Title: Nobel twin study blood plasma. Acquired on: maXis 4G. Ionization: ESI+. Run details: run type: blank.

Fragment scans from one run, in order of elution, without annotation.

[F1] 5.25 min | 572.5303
112.992 13
115.969 12
131.002 14
132.971 11
144.961 11
151.007 11
175.032 14
239.042 9
247.013 12
265.901 11
298.940 10
307.909 12
324.922 13
329.901 10
373.996 9
384.994 11
388.896 10
403.383 16
422.957 10
433.484 15
435.055 10
436.253 12
445.696 9
452.896 11
462.691 14
496.953 9
519.102 12
526.506 100
527.001 17
527.501 12
528.968 10
531.050 10
543.509 12
545.936 12
547.519 9
560.510 11

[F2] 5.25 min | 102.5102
75.010 4
79.019 55
82.996 3
85.030 3
88.024 100
88.091 4
90.950 2
97.029 55

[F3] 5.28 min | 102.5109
79.019 77
88.024 100
88.051 4
88.110 2
90.021 4
91.005 6
97.029 57
97.133 2
98.032 6
100.036 6
101.006 6

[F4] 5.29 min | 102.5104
79.019 51
82.021 3
84.959 2
85.027 1
88.025 100
88.118 3
89.021 3
90.021 4
91.998 4
97.029 45
98.004 3
98.013 3
98.066 1
98.137 3
100.076 3

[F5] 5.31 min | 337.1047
82.945 12
125.058 12
130.928 19
131.005 31
137.038 17
157.017 22
166.875 17
175.932 19
177.005 25
183.016 11
193.005 13
209.885 11
213.036 10
234.978 17
245.028 15
249.021 13
249.105 11
254.869 8
255.886 11
256.026 12
256.867 14
266.080 11
274.862 10
276.873 19
276.931 12
278.882 11
279.883 8
281.101 10
285.995 18
309.084 12
318.870 16
323.139 13
327.942 22
331.213 19
331.828 10
337.102 100

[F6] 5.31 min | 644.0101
95.089 18
133.076 14
136.084 25
197.899 20
224.021 15
230.849 18
240.839 17
256.896 18
262.975 13
305.986 16
313.206 13
314.039 34
335.404 16
336.008 13
338.942 21
383.010 18
390.747 13
390.927 35
392.877 14
394.314 19
426.970 17
470.860 14
475.993 14
477.935 13
487.892 16
492.854 16
504.760 19
529.104 16
530.972 18
537.874 18
543.880 18
551.999 20
552.927 13
569.026 17
573.186 16
644.006 100

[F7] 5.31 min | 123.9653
81.052 25
84.010 43
96.057 15
98.934 21
99.947 52
100.029 63
100.948 19
101.940 22
104.019 45
109.944 39
113.948 21
113.963 94
123.967 100

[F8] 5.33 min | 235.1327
84.961 7
123.036 6
127.070 7
131.009 5
145.113 6
149.018 13
152.978 6
154.980 4
155.003 3
164.986 9
177.002 6
177.018 5
181.089 4
184.112 6
192.946 6
193.049 5
207.042 4
207.063 5
207.172 3
212.017 6
212.968 5
216.052 5
217.123 3
231.930 6
235.133 100

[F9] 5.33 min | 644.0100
196.047 14
235.058 13
250.917 11
251.988 11
253.914 13
337.283 10
350.957 13
361.278 10
371.773 11
387.983 11
395.904 8
395.948 10
415.918 13
423.941 10
438.423 14
441.012 12
441.442 11
446.883 11
455.805 11
461.516 13
469.056 8
469.923 10
473.322 16
482.446 12
505.171 11
509.935 11
512.874 10
518.225 12
518.943 12
522.132 9
531.875 10
557.068 9
560.012 12
573.201 13
608.496 17
644.012 100

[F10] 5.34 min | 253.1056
117.950 8
121.060 22
123.043 100
124.972 7
137.059 36
138.063 10
155.015 6
165.052 10
165.096 10
167.109 7
169.051 6
169.865 6
173.129 7
178.011 8
178.993 7
179.072 41
180.073 7
181.086 6
184.990 6
193.125 8
195.101 9
196.068 8
200.091 7
203.027 7
206.089 8
210.971 9
213.052 6
216.144 8
220.076 6
229.005 6
231.038 9
236.954 7
249.066 8
249.103 6
251.130 9
253.105 51

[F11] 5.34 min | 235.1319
100.985 7
116.000 7
116.997 8
123.044 12
131.003 27
133.040 8
134.970 9
137.062 7
137.148 7
146.940 10
147.025 6
148.973 11
149.014 8
152.973 10
152.996 6
161.072 8
164.061 16
164.988 9
170.998 13
176.978 9
177.005 7
192.985 24
194.005 7
195.015 7
195.151 6
206.981 6
210.019 5
212.881 4
217.080 7
227.975 8
235.133 100

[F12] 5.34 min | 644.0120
163.024 14
177.111 26
193.009 14
241.993 16
242.869 13
274.844 17
280.866 15
285.124 25
286.919 13
314.851 13
338.877 12
349.008 17
351.431 13
361.984 16
370.226 17
371.887 16
384.831 21
409.500 17
450.945 17
467.980 16
469.000 14
481.080 13
491.490 17
506.461 13
527.895 22
529.027 14
530.407 14
547.028 21
551.309 13
556.983 17
558.021 20
581.885 14
599.026 17
609.104 15
640.986 17
644.012 100

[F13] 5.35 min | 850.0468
115.078 5
164.955 5
185.952 10
188.950 5
192.184 6
216.949 5
232.926 6
235.129 4
245.937 5
248.919 6
250.991 7
252.978 6
300.162 6
310.978 5
314.938 6
324.869 5
344.305 5
382.958 5
408.812 5
471.908 6
489.346 6
503.021 6
541.828 6
543.963 6
552.011 6
616.919 6
652.547 5
655.983 5
675.985 7
677.005 7
695.971 5
727.241 5
807.999 100
809.003 28
847.123 7
850.049 17

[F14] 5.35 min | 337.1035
113.966 12
131.001 12
148.964 13
159.030 11
159.964 12
173.014 10
177.022 31
181.017 13
181.086 9
185.983 13
195.023 12
209.074 10
219.995 13
229.077 5
231.143 14
242.944 16
247.060 16
248.051 6
255.086 9
277.025 10
277.144 14
282.910 11
291.894 11
303.143 9
331.222 7
337.105 100

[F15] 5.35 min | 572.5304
99.046 18
108.997 15
110.097 14
130.996 13
139.004 14
139.075 12
146.012 12
149.011 13
185.018 14
227.905 17
231.082 13
232.043 15
239.944 13
241.055 12
254.945 14
255.096 13
257.088 13
300.855 12
317.046 14
317.992 14
320.990 19
366.053 17
378.879 13
409.182 13
418.459 14
419.952 18
441.941 12
455.725 12
458.105 15
474.930 14
505.124 17
507.004 15
514.653 17
519.508 18
526.501 100
527.018 26

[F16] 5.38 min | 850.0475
151.008 4
164.957 9
186.031 4
222.921 4
235.968 6
245.937 6
248.916 5
341.047 4
350.388 5
357.949 4
359.941 4
364.817 4
370.011 5
408.729 5
419.918 4
428.237 4
439.857 4
442.972 5
453.922 4
459.919 4
470.952 4
480.014 5
530.668 4
607.637 4
627.592 4
631.276 4
637.922 4
653.933 4
655.938 4
675.981 8
693.987 6
780.143 4
807.993 100
808.068 9
809.013 19
836.055 4

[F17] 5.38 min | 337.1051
84.962 22
116.980 7
131.002 15
133.030 15
146.970 10
158.013 10
159.118 12
166.982 11
167.106 10
172.906 8
182.044 13
185.016 13
195.015 18
221.040 21
237.023 10
244.995 11
249.112 10
250.185 11
250.950 11
253.011 10
254.013 10
255.094 9
260.880 16
265.097 8
269.105 15
276.928 10
284.087 15
285.103 12
290.877 9
295.207 8
302.858 12
305.075 9
309.084 10
310.887 14
314.022 11
337.103 100

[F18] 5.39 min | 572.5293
100.992 7
139.061 8
149.024 7
155.943 9
190.051 8
208.928 7
233.052 8
236.968 8
237.084 7
238.956 7
248.984 7
295.887 8
298.935 7
309.888 7
318.076 8
324.012 6
324.845 9
326.008 8
355.036 8
407.901 7
417.136 8
460.914 7
461.360 7
471.130 8
487.482 12
496.817 8
509.932 8
516.048 7
520.011 8
526.505 100
526.735 8
527.006 7
527.502 12
540.499 7
543.962 8
549.039 10

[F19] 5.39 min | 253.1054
94.040 11
100.991 6
109.104 9
121.069 10
123.043 100
137.061 12
137.100 5
139.073 6
140.964 6
150.944 6
153.019 5
153.124 6
162.975 5
164.076 11
165.165 5
166.910 7
175.112 6
179.068 55
179.109 6
181.102 7
182.961 8
185.130 5
191.038 6
193.996 8
196.942 6
197.077 7
198.085 6
201.866 6
203.912 6
206.040 6
207.023 8
210.953 5
212.011 7
229.054 8
235.208 6
253.102 16

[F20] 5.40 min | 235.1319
81.071 10
104.047 8
111.983 5
116.972 9
129.035 9
131.004 7
137.962 11
144.990 9
151.939 8
164.988 6
166.980 8
167.028 17
167.918 7
177.007 7
177.043 10
177.132 8
179.110 4
180.016 12
185.931 4
188.909 9
191.138 13
192.975 8
194.000 16
195.019 12
195.103 5
207.028 7
210.936 8
211.944 12
212.006 22
212.969 5
213.923 11
220.137 8
230.954 8
235.130 100

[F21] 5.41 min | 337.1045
83.086 13
112.993 10
131.004 12
136.927 14
137.078 13
149.012 10
151.044 9
165.022 11
165.921 8
168.969 8
178.015 10
178.999 8
183.079 11
210.892 8
214.910 10
225.037 11
230.919 9
244.999 9
246.924 9
249.023 8
263.000 9
264.028 14
270.994 13
273.874 10
275.839 7
276.882 17
282.072 9
297.105 11
297.847 10
297.891 11
310.365 10
315.986 11
319.025 12
331.218 10
335.236 10
337.104 100

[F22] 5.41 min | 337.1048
103.054 10
114.925 12
155.970 11
169.016 11
175.134 11
177.010 13
195.080 14
199.045 13
203.018 10
204.958 10
207.037 11
208.899 12
211.079 11
223.098 13
232.077 11
265.020 12
266.910 10
267.956 13
275.023 13
279.038 11
281.050 10
284.964 13
284.995 11
301.097 12
313.208 18
315.848 13
318.073 13
320.953 11
331.223 15
332.215 11
334.049 11
335.059 11
335.133 16
335.184 13
335.229 13
337.108 100

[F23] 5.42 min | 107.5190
80.996 16
81.070 21
82.978 15
87.006 20
93.024 100
93.057 24
94.023 19
94.991 25
102.026 6

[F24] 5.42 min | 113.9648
80.932 8
81.999 33
90.952 22
91.003 66
92.001 40
96.010 13
97.067 8
97.107 11
97.970 5
100.989 4
103.009 8
104.008 7
106.986 10
109.012 11
113.965 100

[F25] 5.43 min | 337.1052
95.014 14
149.015 22
161.094 9
178.974 10
184.948 11
186.989 10
190.967 13
195.101 11
198.087 12
202.849 10
203.104 10
206.976 13
208.109 11
213.898 13
225.028 14
227.024 13
236.977 11
237.111 11
238.899 10
244.053 12
247.049 10
250.942 12
259.883 14
275.093 11
278.064 12
280.084 11
281.052 14
293.140 10
294.090 10
300.973 10
307.187 14
325.082 10
327.107 12
333.154 10
335.183 12
337.108 100

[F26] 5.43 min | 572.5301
139.009 11
145.006 11
149.013 13
165.025 11
167.023 12
176.978 14
188.915 15
193.003 12
265.082 12
283.084 12
304.812 11
313.210 13
329.087 12
332.080 20
381.190 10
409.953 11
418.826 13
439.018 14
443.341 19
443.954 12
446.405 11
448.433 13
449.693 14
453.939 13
483.053 11
483.932 15
488.460 13
498.946 12
501.829 10
525.107 11
526.501 100
527.008 34
527.515 26
528.019 12
528.506 12
535.513 15

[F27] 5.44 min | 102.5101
79.019 40
84.019 4
85.032 4
88.025 100
89.024 4
91.004 4
97.029 56
98.943 3

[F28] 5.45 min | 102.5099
79.019 47
79.076 2
83.038 2
88.024 100
88.071 5
88.097 2
90.019 1
97.029 39
100.032 4

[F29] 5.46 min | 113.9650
81.015 9
81.997 20
90.017 3
90.949 24
91.003 64
91.024 12
91.113 4
92.001 38
93.000 8
97.066 16
97.970 5
100.010 19
101.005 22
102.009 7
103.947 6
108.959 7
111.988 7
113.965 100

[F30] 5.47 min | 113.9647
88.023 12
90.949 44
91.001 90
92.001 36
97.972 11
98.980 13
100.008 20
103.960 9
104.012 12
108.960 9
110.982 11
113.966 100

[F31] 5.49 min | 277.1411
116.964 7
119.091 8
119.978 8
132.045 11
142.024 8
149.026 11
149.994 7
150.984 15
158.997 7
164.986 9
170.006 7
172.991 7
184.955 9
187.096 6
189.044 6
192.913 9
197.020 9
209.062 7
215.105 13
217.082 9
221.071 7
222.981 11
230.060 10
231.014 12
231.105 7
233.955 7
237.030 11
237.138 8
239.053 8
242.009 6
247.035 9
253.960 7
257.872 11
273.073 6
275.075 6
277.138 100

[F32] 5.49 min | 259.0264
98.978 19
115.926 12
123.082 12
123.118 15
130.069 16
131.002 100
142.897 11
145.055 11
149.014 84
158.930 14
160.993 9
165.037 19
166.051 11
166.981 18
181.086 10
181.106 14
184.991 44
185.999 9
186.984 6
189.879 9
197.155 4
198.134 4
201.078 14
203.001 23
204.990 10
209.037 10
210.163 12
212.937 11
221.032 10
223.048 34
236.018 13
238.022 10
238.997 12
241.061 12
243.013 6
259.024 10

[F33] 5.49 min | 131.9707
80.994 7
89.064 3
90.980 8
92.904 7
92.984 9
103.957 7
107.023 11
112.029 9
113.969 9
114.073 7
120.033 9
121.967 100
122.018 6

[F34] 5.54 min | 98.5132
78.001 30
87.007 100
96.011 63
97.012 10

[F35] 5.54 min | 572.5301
155.000 24
177.006 17
210.898 16
247.052 16
247.938 30
249.926 20
255.120 20
257.918 19
283.091 21
286.886 20
306.984 18
314.365 17
324.094 18
333.871 21
366.350 21
392.108 18
408.020 18
416.861 21
424.936 23
427.769 23
437.400 16
474.845 17
480.968 19
501.379 22
502.077 26
505.047 30
513.443 35
514.475 26
519.496 17
524.507 24
526.509 100
527.503 17
534.309 21
535.503 17
556.034 18
569.028 17

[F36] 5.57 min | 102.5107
79.019 54
88.025 100
89.022 7
97.029 60
100.077 4
101.006 4

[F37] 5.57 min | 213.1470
84.962 24
85.966 10
99.989 10
111.079 13
119.085 10
123.076 10
125.986 35
130.905 10
130.939 9
131.001 12
131.930 26
141.059 13
143.998 32
144.994 10
149.136 10
149.939 9
150.939 16
151.046 10
152.054 11
153.126 15
157.012 12
157.123 10
162.004 9
166.968 13
168.028 19
172.950 16
175.042 8
177.006 10
186.994 12
187.970 11
195.110 10
195.150 22
198.051 9
201.008 10
211.094 20
213.146 100

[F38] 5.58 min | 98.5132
77.999 33
83.000 14
86.010 16
86.025 14
87.005 77
90.948 18
96.010 100

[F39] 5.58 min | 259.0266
81.075 17
86.093 11
104.030 16
107.024 30
110.977 20
112.992 19
123.037 12
131.002 78
132.008 13
132.907 19
134.152 13
136.933 15
141.028 17
146.061 19
149.012 14
160.908 11
166.948 12
166.979 15
167.023 15
167.149 22
172.988 15
178.064 21
201.986 20
203.003 65
203.057 17
205.035 18
207.009 14
209.905 21
212.135 14
215.131 17
222.001 14
223.051 100
225.043 22
243.006 22
243.137 24
249.138 14

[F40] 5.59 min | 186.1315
75.027 6
79.023 3
84.961 3
90.950 3
93.037 5
99.067 3
103.060 4
105.934 2
107.055 5
111.044 3
111.084 2
122.917 3
127.095 23
128.952 2
129.957 3
135.081 5
143.921 4
143.961 4
145.107 22
145.929 2
146.110 4
153.068 2
155.977 3
163.116 100
163.923 3
163.939 3
164.061 3
164.118 9
166.971 2
167.054 2
175.067 3
181.015 2
181.127 26
181.947 2
182.126 2
186.133 20
